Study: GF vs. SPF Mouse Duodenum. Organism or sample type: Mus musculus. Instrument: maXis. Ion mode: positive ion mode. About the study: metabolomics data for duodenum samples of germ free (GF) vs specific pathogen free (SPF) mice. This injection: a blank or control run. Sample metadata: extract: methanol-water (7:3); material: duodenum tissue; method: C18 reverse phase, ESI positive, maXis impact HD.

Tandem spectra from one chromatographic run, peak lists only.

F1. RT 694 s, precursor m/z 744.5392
(199.0984 9),
(199.1376 9),
(226.9543 9),
(229.1561 9),
(233.1696 10),
(251.0891 10),
(293.1906 8),
(302.2105 8),
(309.1533 13),
(351.2130 9),
(389.2498 10),
(440.3000 9),
(467.3166 11),
(548.1747 8),
(554.3775 9),
(572.3920 11),
(685.0219 10),
(685.5261 10),
(713.4736 8),
(720.1208 9),
(742.6160 12),
(744.5410 100)

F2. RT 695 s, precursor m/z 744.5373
(87.0514 8),
(134.1401 7),
(239.1222 8),
(244.1743 8),
(251.0997 8),
(254.1092 8),
(269.1042 11),
(290.1432 10),
(305.1819 7),
(337.0673 8),
(340.0555 8),
(371.1607 10),
(410.2675 7),
(419.0634 8),
(572.3959 9),
(633.4104 10),
(677.5434 7),
(684.5108 8),
(685.5263 13),
(742.3788 10),
(742.5203 10),
(744.5365 100)

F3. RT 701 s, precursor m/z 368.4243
(68.0978 9),
(95.0881 10),
(131.0888 9),
(133.0877 10),
(135.0994 16),
(151.0370 11),
(175.0517 8),
(184.1778 9),
(196.9912 9),
(213.1130 8),
(221.1175 9),
(224.0981 12),
(231.0911 9),
(242.1655 12),
(249.1849 13),
(259.2407 9),
(267.2875 12),
(281.1260 14),
(283.1744 12),
(324.3297 13),
(335.2993 11),
(368.4215 100)

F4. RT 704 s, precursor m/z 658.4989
(152.0891 7),
(155.1489 7),
(215.1227 7),
(217.9277 7),
(222.1648 6),
(225.0763 14),
(235.1303 7),
(281.6909 7),
(284.8088 8),
(424.1972 8),
(434.2552 10),
(488.3201 7),
(489.3177 7),
(539.4619 7),
(544.3546 25),
(545.3686 11),
(546.3747 30),
(547.3782 9),
(601.4567 9),
(655.5947 8),
(656.4833 53),
(658.5018 100)

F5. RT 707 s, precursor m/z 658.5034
(83.0938 4),
(128.0822 3),
(161.0228 3),
(195.0912 3),
(209.1196 3),
(223.8819 3),
(225.0792 8),
(283.1623 3),
(320.9419 3),
(325.2295 3),
(371.1735 3),
(373.2482 4),
(397.2362 4),
(434.2529 7),
(541.2254 3),
(546.3809 26),
(547.3798 4),
(654.9092 3),
(655.5164 5),
(655.6572 3),
(656.4875 5),
(658.5035 100)

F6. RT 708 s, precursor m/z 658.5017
(123.1233 4),
(147.0841 3),
(175.0415 3),
(181.1130 3),
(225.0761 3),
(227.0926 3),
(251.1693 3),
(256.9547 5),
(322.1281 3),
(359.1318 3),
(415.3608 3),
(423.0734 3),
(434.2516 10),
(477.3353 4),
(546.3743 17),
(547.3810 7),
(624.8601 4),
(632.2858 3),
(655.5666 5),
(656.4868 9),
(656.5568 3),
(658.5015 100)

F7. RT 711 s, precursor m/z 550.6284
(86.1099 12),
(90.9836 12),
(105.0445 11),
(140.9606 11),
(163.0016 11),
(164.9222 12),
(174.9938 13),
(176.9450 10),
(218.0394 12),
(234.9811 12),
(241.0525 11),
(248.2443 12),
(308.1473 11),
(314.2769 10),
(316.1262 11),
(339.0075 13),
(343.2304 13),
(349.0246 11),
(389.1854 11),
(427.1833 11),
(448.8735 10),
(550.6243 100)

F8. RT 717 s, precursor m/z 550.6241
(109.1018 10),
(127.1222 11),
(162.9946 8),
(163.0809 8),
(163.1012 9),
(177.0155 10),
(184.9789 9),
(216.9208 9),
(221.0040 14),
(245.1273 10),
(311.1335 9),
(343.2342 12),
(344.2560 11),
(359.1216 11),
(414.2727 9),
(425.1252 9),
(463.2873 9),
(500.5112 10),
(501.4517 9),
(529.1123 11),
(547.3257 15),
(550.6199 100)

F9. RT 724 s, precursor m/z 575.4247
(137.0628 38),
(163.0075 34),
(186.0648 32),
(188.0030 32),
(211.1001 32),
(232.0762 33),
(240.1364 34),
(252.9634 35),
(258.9900 32),
(263.1589 32),
(267.1433 32),
(316.1991 40),
(373.2239 34),
(401.3398 36),
(407.0145 39),
(509.1405 36),
(527.4864 40),
(573.4089 45),
(573.4661 46),
(573.4837 42),
(573.5323 36),
(575.4203 100)

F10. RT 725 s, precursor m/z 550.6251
(123.9424 11),
(124.0907 10),
(131.0065 9),
(137.0560 12),
(158.9675 12),
(163.0041 15),
(170.0900 11),
(212.8049 10),
(239.9581 10),
(273.0994 9),
(298.1035 12),
(298.3400 10),
(299.1959 11),
(324.0452 10),
(335.2510 10),
(376.9800 10),
(399.7769 9),
(457.0714 12),
(506.4716 10),
(506.5611 12),
(512.4029 10),
(550.6246 100)

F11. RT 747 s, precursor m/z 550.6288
(80.9537 15),
(130.1624 19),
(170.9686 14),
(199.0003 17),
(213.1662 19),
(232.9876 15),
(261.1143 16),
(292.2317 14),
(297.1385 15),
(301.2922 17),
(325.1685 15),
(333.1893 15),
(335.0460 19),
(339.2690 16),
(345.1931 15),
(346.1133 20),
(350.3495 15),
(418.0928 16),
(476.2079 15),
(479.2971 14),
(535.2394 15),
(550.6262 100)

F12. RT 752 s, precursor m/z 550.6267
(80.9531 12),
(151.0956 10),
(162.9929 10),
(169.1972 11),
(201.2123 11),
(217.0454 12),
(265.1532 10),
(283.0940 11),
(285.0707 10),
(299.1966 10),
(313.0869 14),
(353.1177 11),
(371.1563 11),
(401.2577 12),
(427.1687 11),
(485.2010 12),
(493.2999 11),
(503.4576 10),
(547.4309 11),
(547.5141 11),
(548.2748 12),
(550.6258 100)
